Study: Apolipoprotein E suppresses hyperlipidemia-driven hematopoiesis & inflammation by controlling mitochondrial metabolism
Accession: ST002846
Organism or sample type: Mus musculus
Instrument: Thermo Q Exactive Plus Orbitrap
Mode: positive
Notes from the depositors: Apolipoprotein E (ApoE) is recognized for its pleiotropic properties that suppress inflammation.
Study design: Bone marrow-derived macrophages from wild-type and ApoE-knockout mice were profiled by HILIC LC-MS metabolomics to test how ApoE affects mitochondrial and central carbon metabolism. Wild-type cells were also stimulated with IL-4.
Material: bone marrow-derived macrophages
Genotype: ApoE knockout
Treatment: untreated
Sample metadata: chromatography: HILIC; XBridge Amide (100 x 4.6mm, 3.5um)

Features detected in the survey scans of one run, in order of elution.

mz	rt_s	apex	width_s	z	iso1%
661.529	232	3.2e5	8	-	-
631.733	232	3.2e5	7	-	-
720.006	232	3.2e5	7	-	-
689.633	232	3.1e5	5	-	-
697.938	232	3.1e5	7	-	-
714.892	232	2.9e5	5	3	104
650.111	232	2.9e5	7	-	-
631.956	232	2.9e5	10	-	-
702.641	232	2.8e5	10	-	-
689.232	232	2.8e5	10	-	-
700.662	232	2.8e5	7	-	-
724.787	232	2.8e5	8	-	-
685.230	232	2.8e5	8	-	-
623.294	232	2.8e5	10	-	-
641.739	232	2.7e5	8	-	-
698.239	232	2.7e5	7	-	-
658.315	232	2.7e5	8	2	117
664.420	232	2.7e5	10	-	-
692.060	232	2.6e5	8	-	-
689.533	232	2.6e5	10	-	-
724.675	232	2.5e5	8	-	-
640.405	232	2.5e5	7	-	-
680.328	232	2.5e5	7	-	-
697.563	232	2.4e5	5	-	-
705.555	232	2.4e5	13	-	-
686.681	232	2.3e5	8	-	-
691.935	232	2.3e5	7	-	-
667.721	232	2.1e5	8	-	-
636.903	232	2.1e5	10	-	-
706.941	232	2.1e5	8	-	-
697.438	232	2.1e5	8	-	-
627.897	232	2.0e5	10	-	-
649.411	232	2.0e5	7	-	-
684.730	232	1.8e5	8	-	-
622.283	232	1.7e5	7	-	-
663.319	232	1.7e5	8	-	-
627.496	232	1.6e5	7	-	-
290.196	232	1.2e5	8	-	-
367.132	234	9.6e5	5	-	-
502.293	234	7.1e5	5	-	-
